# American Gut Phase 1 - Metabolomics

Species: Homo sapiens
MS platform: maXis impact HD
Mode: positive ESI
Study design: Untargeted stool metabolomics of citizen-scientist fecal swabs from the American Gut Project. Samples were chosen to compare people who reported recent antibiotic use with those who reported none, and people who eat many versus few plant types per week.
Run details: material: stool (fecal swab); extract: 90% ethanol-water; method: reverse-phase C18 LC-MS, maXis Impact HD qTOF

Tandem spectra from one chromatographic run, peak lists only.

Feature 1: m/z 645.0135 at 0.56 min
645.0217; 93 / 622.0287; 55 / 582.0470; 55 / 564.9462; 100 / 556.8909; 71 /
542.4595; 40 / 532.7911; 43 / 525.6378; 74 / 518.1085; 71 / 483.9412; 40 /
427.0053; 38 / 339.2186; 40 / 277.1626; 62 / 250.9457; 60 / 218.9594; 83 /
186.9645; 40 / 163.0692; 52 / 137.1011; 95

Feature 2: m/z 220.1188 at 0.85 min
220.1192; 100 / 215.9295; 5 / 200.9228; 6 / 193.0208; 6 / 184.0995; 17 /
178.9495; 6 / 178.1252; 12 / 175.0860; 7 / 168.9240; 8 / 161.1882; 7 /
160.0735; 7 / 156.1050; 9 / 146.0619; 8 / 124.0750; 7 / 119.0379; 8 /
90.0526; 7 / 87.0463; 7 / 74.9286; 7

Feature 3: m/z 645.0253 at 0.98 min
641.5051; 59 / 606.9440; 43 / 532.7218; 39 / 525.1265; 49 / 490.8842; 33 /
474.4290; 71 / 474.2075; 69 / 471.3564; 67 / 456.0011; 35 / 450.8914; 39 /
446.8784; 39 / 382.0011; 65 / 378.8896; 100 / 245.9425; 51 / 223.0456; 43 /
162.9979; 37 / 152.9732; 45 / 138.1348; 59

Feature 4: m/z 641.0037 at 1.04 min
641.0114; 46 / 622.1303; 49 / 617.6943; 46 / 606.0670; 49 / 602.0273; 100 /
558.1356; 54 / 542.3309; 44 / 518.0016; 46 / 503.0431; 68 / 498.3128; 71 /
487.0042; 54 / 473.0021; 59 / 452.9734; 49 / 446.7131; 61 / 445.0284; 39 /
426.4691; 49 / 397.3051; 63 / 391.8267; 44 / 342.9871; 51 / 219.9256; 66

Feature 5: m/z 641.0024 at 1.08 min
641.0045; 100 / 620.1714; 38 / 617.9695; 40 / 594.9440; 58 / 587.9348; 56 /
582.0519; 82 / 582.0148; 47 / 545.0543; 40 / 462.9660; 40 / 349.2873; 67 /
302.8908; 44 / 239.8006; 51 / 206.9937; 49 / 191.9803; 44 / 82.9438; 47

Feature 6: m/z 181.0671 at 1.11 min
181.0705; 100 / 179.1240; 12 / 177.9768; 6 / 163.9377; 7 / 161.9699; 4 /
159.9690; 6 / 157.9755; 16 / 156.0739; 6 / 146.9876; 6 / 141.9576; 4 /
139.9649; 7 / 138.0670; 17 / 137.9994; 6 / 121.0471; 5 / 113.9852; 5 /
113.9648; 5 / 97.9686; 14 / 83.0797; 6

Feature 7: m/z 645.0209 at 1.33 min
645.0117; 100 / 641.4905; 24 / 553.1051; 19 / 528.9779; 26 / 464.8720; 18 /
454.8250; 22 / 447.9633; 20 / 440.6635; 24 / 386.9273; 18 / 365.8217; 25 /
359.8286; 17 / 337.1151; 32 / 323.1953; 33 / 282.9862; 35 / 164.0720; 19 /
135.0063; 51

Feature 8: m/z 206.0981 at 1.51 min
189.0760; 5 / 188.0711; 100 / 187.9769; 6 / 186.9427; 6 / 181.9519; 5 /
179.9528; 5 / 176.9326; 4 / 174.9926; 6 / 159.0921; 20 / 159.0638; 5 /
158.9886; 6 / 153.9557; 5 / 147.0636; 6 / 146.0613; 43 / 145.0862; 4 /
144.0840; 8 / 144.0692; 6 / 132.0787; 7 / 130.0627; 6 / 90.9033; 5

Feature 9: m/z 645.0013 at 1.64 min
643.4882; 100 / 601.2195; 95 / 592.2968; 38 / 590.2563; 38 / 589.5778; 45 /
585.7815; 38 / 580.7030; 98 / 564.7048; 43 / 558.6583; 57 / 535.9151; 74 /
530.0359; 88 / 477.7281; 38 / 448.9980; 71 / 417.8842; 62 / 417.0287; 71 /
392.7932; 76 / 385.1520; 74 / 324.0414; 67 / 234.1402; 98 / 225.0397; 38 /
205.0249; 40 / 192.8870; 43 / 178.9113; 52

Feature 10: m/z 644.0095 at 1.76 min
644.0127; 100 / 641.0245; 11 / 640.2614; 8 / 638.9699; 4 / 602.0341; 7 /
599.8801; 5 / 535.8424; 8 / 519.1417; 6 / 506.8451; 5 / 479.3260; 5 /
472.1667; 6 / 462.9901; 4 / 391.9149; 4 / 376.8011; 6 / 343.0043; 4 /
270.1457; 5 / 246.9229; 4 / 182.0474; 4 / 155.0708; 9

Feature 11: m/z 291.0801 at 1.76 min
291.0831; 38 / 289.2460; 5 / 289.1793; 19 / 289.0902; 100 / 271.8842; 5 /
267.0413; 6 / 264.9077; 5 / 247.1068; 8 / 247.0681; 7 / 238.9052; 9 /
230.8874; 9 / 227.1833; 6 / 221.0702; 5 / 218.0998; 6 / 177.0448; 8 /
176.9919; 8 / 153.1036; 7 / 144.0997; 7 / 133.0188; 8

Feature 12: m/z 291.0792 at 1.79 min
289.0887; 100 / 285.0446; 8 / 274.1104; 4 / 271.1080; 6 / 271.0739; 3 /
247.1112; 4 / 232.0837; 5 / 231.0873; 9 / 223.0928; 5 / 221.0780; 11 /
205.1007; 6 / 195.0565; 5 / 189.0242; 5 / 169.0384; 5 / 163.0269; 11 /
152.9279; 5 / 151.0280; 6 / 147.1141; 4 / 128.1086; 4 / 111.0703; 8

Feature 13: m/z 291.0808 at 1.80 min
289.1686; 5 / 289.0878; 100 / 284.0609; 5 / 276.1560; 5 / 266.8738; 4 /
251.0749; 4 / 249.9877; 7 / 247.0274; 4 / 231.0795; 3 / 221.0645; 5 /
217.0349; 5 / 214.1108; 6 / 207.0381; 9 / 205.0176; 9 / 203.0755; 8 /
186.0794; 5 / 160.9949; 4 / 145.0676; 7 / 142.9586; 7 / 115.0092; 5

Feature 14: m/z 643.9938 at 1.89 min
641.2491; 64 / 641.0135; 100 / 604.0066; 49 / 603.0354; 40 / 599.9024; 51 /
565.2346; 38 / 565.1677; 44 / 557.8276; 51 / 548.0710; 49 / 538.1917; 62 /
513.0697; 49 / 500.1176; 40 / 486.1057; 78 / 425.7950; 73 / 383.0711; 36 /
379.1537; 51 / 376.8500; 51 / 373.9793; 76 / 358.1139; 62 / 333.0610; 47 /
313.0434; 51 / 305.7791; 47 / 299.1110; 60 / 261.1687; 49 / 123.9947; 56

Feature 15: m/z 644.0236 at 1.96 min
641.0065; 100 / 626.4755; 15 / 624.2129; 11 / 618.7874; 10 / 602.0062; 10 /
593.7944; 13 / 589.1700; 11 / 582.0157; 12 / 573.2549; 18 / 572.8843; 11 /
546.2255; 12 / 544.9348; 20 / 520.0512; 14 / 475.8138; 15 / 437.9814; 14 /
417.6585; 17 / 408.3449; 23 / 394.8623; 13 / 385.9773; 16 / 383.9559; 11 /
360.2491; 13 / 346.1753; 13 / 328.0580; 13 / 303.0406; 13 / 260.9519; 11 /
243.0105; 22 / 156.0701; 14

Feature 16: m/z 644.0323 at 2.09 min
642.0275; 51 / 641.5112; 44 / 641.0056; 90 / 637.9922; 51 / 610.1100; 49 /
602.0081; 56 / 581.7634; 80 / 577.4689; 46 / 542.9856; 54 / 535.2357; 49 /
535.0145; 56 / 531.2109; 93 / 517.9978; 39 / 514.2036; 39 / 506.1093; 56 /
480.1945; 71 / 475.0836; 44 / 454.4695; 68 / 374.1239; 68 / 357.2294; 100 /
323.2110; 76 / 318.0429; 78 / 243.0589; 51 / 196.9832; 56

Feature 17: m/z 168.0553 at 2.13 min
168.0528; 100 / 153.0708; 5 / 148.0577; 27 / 139.0480; 9 / 126.0466; 8 /
125.9837; 6 / 100.9961; 10 / 79.9473; 7

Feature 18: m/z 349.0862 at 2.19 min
349.0882; 100 / 347.1669; 7 / 347.0641; 5 / 345.0919; 5 / 333.2269; 4 /
305.0711; 6 / 303.0984; 6 / 294.0328; 7 / 291.0735; 24 / 287.1617; 5 /
267.0651; 5 / 263.0604; 5 / 249.0437; 4 / 231.8603; 4 / 227.9241; 4 /
222.0769; 5 / 222.0154; 4 / 221.0710; 9 / 207.0473; 5 / 195.0569; 5 /
187.1142; 7 / 179.0454; 5 / 177.9863; 8 / 177.0465; 8 / 173.0167; 5 /
158.9668; 5 / 153.0675; 5 / 123.0778; 8 / 115.0138; 5 / 111.0550; 5

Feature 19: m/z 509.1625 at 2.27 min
509.1685; 100 / 507.2361; 6 / 507.0757; 6 / 506.2125; 5 / 495.2188; 6 /
492.9838; 3 / 489.1583; 5 / 488.2574; 4 / 483.9203; 7 / 473.1586; 7 /
467.4716; 5 / 460.9665; 5 / 451.0886; 3 / 447.1422; 6 / 430.1553; 8 /
429.1541; 10 / 414.0972; 4 / 392.2016; 5 / 360.0042; 5 / 351.9792; 5 /
348.8209; 5 / 338.1707; 5 / 337.0957; 4 / 334.7940; 6 / 313.0980; 5 /
290.0693; 7 / 276.1475; 9 / 275.9557; 6 / 275.9189; 6 / 232.9252; 4 /
224.0873; 4 / 208.0924; 8 / 195.0674; 4 / 192.9147; 5 / 152.8936; 4 /
133.0854; 9

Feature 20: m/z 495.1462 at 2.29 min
495.1424; 100 / 493.2286; 5 / 493.1046; 5 / 491.7265; 4 / 488.2382; 5 /
469.9034; 8 / 465.8997; 5 / 461.1909; 4 / 459.9766; 11 / 457.1852; 5 /
452.8355; 5 / 446.1089; 5 / 435.0337; 7 / 423.6708; 8 / 419.1591; 10 /
413.1619; 5 / 412.9258; 5 / 380.0553; 4 / 375.1811; 7 / 369.1980; 6 /
357.9335; 7 / 330.8490; 5 / 309.9350; 5 / 280.9666; 4 / 260.1410; 6 /
197.1160; 5 / 192.0394; 7 / 160.0815; 6 / 131.0066; 5

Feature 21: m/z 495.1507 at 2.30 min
495.1493; 100 / 493.2185; 10 / 492.6892; 5 / 492.0933; 5 / 475.2002; 6 /
474.1310; 5 / 460.1735; 5 / 456.1190; 5 / 455.9207; 7 / 450.9270; 5 /
447.2102; 6 / 439.1637; 7 / 409.2577; 6 / 388.1360; 4 / 385.2394; 5 /
377.1993; 7 / 362.1739; 4 / 353.1194; 6 / 344.1615; 7 / 337.1137; 5 /
336.9513; 5 / 318.2099; 6 / 297.9931; 7 / 288.0635; 9 / 286.1664; 7 /
278.9563; 4 / 235.1226; 5 / 175.1475; 7 / 143.9532; 6 / 132.9307; 5

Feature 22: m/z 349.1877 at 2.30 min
347.1163; 62 / 347.0303; 43 / 329.1086; 86 / 310.9137; 100 / 303.1848; 51 /
301.0701; 43 / 299.0370; 62 / 293.0850; 59 / 291.1442; 68 / 289.9217; 65 /
269.1400; 54 / 266.9105; 51 / 240.9832; 59 / 231.0860; 81 / 227.9452; 84 /
226.0500; 89 / 217.0986; 43 / 215.0260; 59 / 208.1139; 76 / 208.0875; 62 /
187.0651; 62 / 134.0427; 57 / 115.9913; 65

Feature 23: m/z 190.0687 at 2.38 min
190.0666; 100 / 168.9231; 7 / 167.9765; 8 / 167.0641; 7 / 161.0666; 77 /
148.9516; 10 / 148.0568; 8 / 146.0393; 8 / 144.0440; 9 / 139.0525; 8 /
135.0486; 11 / 133.0169; 7 / 132.0471; 13 / 126.0495; 10 / 105.9639; 9 /
87.0460; 9

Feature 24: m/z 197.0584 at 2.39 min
197.0596; 100 / 186.9982; 6 / 184.0507; 7 / 177.0321; 5 / 172.9544; 12 /
169.1334; 11 / 169.0544; 7 / 168.0565; 37 / 166.9942; 8 / 155.0463; 29 /
154.9580; 6 / 151.1095; 5 / 148.0582; 8 / 142.0379; 10 / 139.0517; 17 /
133.0331; 11 / 122.0430; 12 / 118.9967; 5 / 115.0116; 10

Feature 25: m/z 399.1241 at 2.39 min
399.1222; 100 / 397.1018; 15 / 378.0017; 13 / 366.9905; 7 / 358.2107; 8 /
356.9886; 9 / 355.8879; 6 / 353.0244; 7 / 347.1522; 13 / 342.1288; 12 /
341.1210; 19 / 332.9906; 7 / 323.8387; 8 / 312.9532; 6 / 308.1176; 6 /
291.0663; 9 / 289.9485; 9 / 279.1288; 7 / 273.1353; 12 / 256.9958; 7 /
254.9201; 9 / 254.1104; 6 / 250.9135; 8 / 245.9392; 10 / 244.8598; 7 /
243.1237; 8 / 239.0853; 7 / 227.1161; 6 / 207.0471; 8 / 204.0302; 11 /
194.9239; 8 / 193.0545; 10 / 142.0520; 6 / 133.9695; 11 / 116.9722; 9 /
86.1042; 9

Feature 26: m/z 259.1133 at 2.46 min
259.1148; 100 / 242.2110; 6 / 235.1076; 6 / 230.2485; 6 / 207.1026; 6 /
161.0727; 9 / 131.0507; 7 / 97.1026; 6 / 83.0858; 9

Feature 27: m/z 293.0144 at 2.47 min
293.0168; 100 / 289.6865; 6 / 289.1624; 6 / 288.0544; 7 / 214.9262; 5 /
201.0923; 10 / 199.9572; 6 / 171.1333; 6 / 162.1324; 8 / 150.0880; 6 /
126.9165; 9 / 123.0684; 8 / 120.0866; 9 / 86.0616; 8

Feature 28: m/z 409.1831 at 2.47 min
409.1857; 100 / 407.1923; 20 / 396.3740; 2 / 390.1226; 1 / 388.9225; 1 /
383.9745; 3 / 382.1166; 1 / 378.9452; 1 / 360.9728; 3 / 350.1990; 2 /
346.9909; 1 / 329.1943; 1 / 322.1277; 1 / 319.1378; 2 / 316.9353; 1 /
312.0858; 2 / 311.9621; 2 / 301.0919; 1 / 294.9995; 1 / 277.0999; 1 /
272.0008; 2 / 269.9729; 1 / 264.1494; 2 / 257.0898; 1 / 245.0486; 2 /
241.0736; 2 / 219.0912; 2 / 216.1034; 2 / 213.9598; 1 / 211.0994; 1 /
208.0538; 1 / 201.9761; 1 / 140.0197; 2 / 122.0526; 1 / 117.1134; 2

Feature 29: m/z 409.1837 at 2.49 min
409.1870; 16 / 407.1894; 100 / 349.1853; 11

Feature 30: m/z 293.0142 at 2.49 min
293.0160; 100 / 282.0788; 5 / 263.1202; 8 / 257.9504; 7 / 249.0910; 8 /
248.8525; 4 / 246.0210; 5 / 231.9946; 5 / 215.0142; 7 / 214.1143; 9 /
209.1899; 6 / 134.0932; 9 / 120.0819; 5 / 115.9585; 10 / 92.0508; 7 /
85.0610; 5

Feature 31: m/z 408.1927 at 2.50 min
408.1927; 100 / 350.1872; 7 / 349.1848; 52

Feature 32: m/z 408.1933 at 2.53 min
408.1921; 100 / 350.1885; 10 / 349.1838; 59

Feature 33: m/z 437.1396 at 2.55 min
437.1388; 100 / 435.0909; 3 / 432.0610; 2 / 416.0452; 3 / 415.9646; 3 /
395.0222; 2 / 390.0928; 2 / 380.1350; 3 / 379.1305; 11 / 356.1126; 2 /
339.2363; 3 / 335.1410; 3 / 335.1060; 5 / 331.1710; 2 / 324.0154; 2 /
321.1186; 4 / 317.0945; 4 / 279.1064; 2 / 277.0894; 3 / 268.0775; 3 /
255.0769; 2 / 247.0890; 3 / 241.0476; 2 / 235.1090; 3 / 235.0795; 3 /
234.0758; 2 / 228.1606; 2 / 207.0396; 3 / 191.0367; 2 / 177.1392; 3 /
171.0272; 2 / 168.0789; 2 / 160.0311; 2 / 119.0877; 2 / 115.9610; 3 /
113.9590; 2

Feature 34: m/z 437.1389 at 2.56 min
437.1418; 100 / 435.2768; 4 / 435.2216; 14 / 422.2253; 6 / 390.0272; 6 /
380.1335; 3 / 379.1314; 14 / 375.1976; 3 / 338.9720; 4 / 335.1387; 4 /
335.1038; 4 / 321.1282; 8 / 310.2108; 4 / 297.1916; 5 / 291.1104; 8 /
280.1195; 5 / 276.1225; 5 / 251.0826; 11 / 223.0965; 4 / 221.0728; 10 /
217.0642; 7 / 197.0920; 5 / 189.0454; 4 / 170.0891; 3 / 163.0289; 7 /
159.0323; 13

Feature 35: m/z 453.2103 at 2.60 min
453.2108; 100 / 451.2110; 5 / 437.2287; 1 / 434.1322; 1 / 432.8572; 1 /
428.2387; 1 / 410.1374; 1 / 409.1754; 1 / 402.1561; 1 / 396.9825; 1 /
390.1530; 2 / 371.9399; 1 / 363.1600; 2 / 348.0786; 1 / 335.3670; 1 /
331.3282; 1 / 323.0156; 1 / 320.2252; 1 / 312.1799; 1 / 311.2075; 1 /
288.1317; 1 / 274.9093; 1 / 252.9917; 1 / 251.0802; 1 / 236.0949; 5 /
233.0741; 1 / 222.0795; 1 / 207.0555; 1 / 201.0909; 1 / 195.0804; 1 /
186.0181; 1 / 177.1091; 2 / 165.0670; 1 / 156.9864; 1 / 141.1005; 1 /
122.0555; 1

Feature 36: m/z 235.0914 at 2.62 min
233.0657; 8 / 225.0593; 7 / 222.0152; 11 / 221.9631; 7 / 213.0760; 9 /
207.0521; 8 / 205.0909; 34 / 205.0171; 36 / 204.0550; 8 / 203.0047; 8 /
183.0776; 26 / 182.0587; 22 / 179.0056; 15 / 178.0522; 13 / 177.0448; 9 /
174.0758; 31 / 168.0556; 8 / 161.0687; 39 / 160.0461; 8 / 153.9681; 10 /
152.0557; 9 / 147.0383; 100 / 146.0431; 15 / 138.0321; 12 / 137.0549; 10 /
134.9735; 7 / 109.0950; 14 / 103.0397; 15

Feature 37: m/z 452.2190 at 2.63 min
452.2192; 100 / 394.2147; 8 / 393.2098; 58

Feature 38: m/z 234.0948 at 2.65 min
234.0955; 100 / 221.0746; 4 / 212.0873; 6 / 209.9487; 3 / 207.0532; 10 /
206.0871; 5 / 205.0947; 15 / 190.0678; 11 / 189.0425; 4 / 183.0769; 22 /
182.0385; 2 / 177.0611; 4 / 174.0712; 12 / 168.0568; 5 / 163.0649; 5 /
163.0283; 8 / 161.0665; 41 / 159.0492; 7 / 157.0195; 4 / 152.0618; 5 /
148.0589; 4 / 147.0410; 6 / 146.0424; 11 / 142.9754; 3 / 135.0247; 6 /
127.0474; 5 / 126.0431; 9 / 125.0252; 7 / 110.0711; 4 / 103.0329; 3 /
100.9908; 3 / 100.0273; 4

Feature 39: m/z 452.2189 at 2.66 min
452.2184; 100 / 394.2146; 11 / 393.2101; 60

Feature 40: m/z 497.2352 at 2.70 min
497.2370; 100 / 495.2364; 1 / 495.1929; 2 / 495.1323; 1 / 494.2231; 1 /
492.8083; 1 / 479.1117; 1 / 476.1943; 1 / 475.0267; 1 / 436.2380; 1 /
434.2632; 1 / 434.2092; 1 / 416.1292; 1 / 403.0298; 1 / 391.1110; 1 /
341.8951; 1 / 335.1095; 1 / 334.9904; 1 / 322.9706; 1 / 317.8846; 1 /
307.1643; 1 / 306.0478; 1 / 299.0754; 1 / 279.1979; 1 / 277.8037; 1 /
268.0799; 1 / 266.1062; 1 / 256.1500; 1 / 255.0622; 1 / 239.0618; 1 /
229.1410; 1 / 228.0034; 1 / 217.0967; 1 / 158.2058; 1 / 84.0439; 1 /
83.0508; 1
